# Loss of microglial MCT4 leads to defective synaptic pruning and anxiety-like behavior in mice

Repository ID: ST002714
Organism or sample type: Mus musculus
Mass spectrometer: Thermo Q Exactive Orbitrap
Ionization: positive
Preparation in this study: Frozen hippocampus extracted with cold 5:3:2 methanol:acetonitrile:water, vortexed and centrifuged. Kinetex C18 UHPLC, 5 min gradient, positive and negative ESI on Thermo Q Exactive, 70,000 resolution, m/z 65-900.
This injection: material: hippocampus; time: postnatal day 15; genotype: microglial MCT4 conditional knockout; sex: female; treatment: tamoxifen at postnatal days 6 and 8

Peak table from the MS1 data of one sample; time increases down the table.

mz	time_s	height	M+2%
162.472	228	4.0e5	-
431.755	228	3.9e5	-
143.959	228	3.9e5	-
505.729	228	3.7e5	-
466.705	228	3.6e5	-
274.914	228	3.5e5	-
119.523	228	3.4e5	-
176.498	228	3.4e5	-
127.967	228	3.4e5	-
305.899	228	3.3e5	-
106.029	228	3.2e5	-
99.011	228	3.1e5	-
424.777	228	3.1e5	-
401.246	228	3.0e5	-
563.777	228	3.0e5	-
242.022	228	3.0e5	-
104.532	228	2.9e5	-
73.532	228	2.9e5	-
167.982	228	2.8e5	-
113.036	228	2.7e5	-
339.904	228	2.7e5	-
195.512	228	2.7e5	-
482.221	228	2.6e5	-
184.018	228	2.6e5	-
95.973	228	2.5e5	-
100.967	228	2.5e5	-
168.994	228	2.3e5	-
148.112	228	2.3e5	-
336.909	228	2.3e5	-
211.010	228	2.2e5	-
103.034	228	2.1e5	-
112.955	228	2.1e5	-
456.878	228	2.0e5	-
269.921	228	1.7e5	-
524.371	228	1.7e5	-
192.062	228	1.6e5	-
478.329	229	3.3e5	-
409.256	229	3.3e5	-
491.713	229	3.1e5	-
126.005	229	2.7e5	-
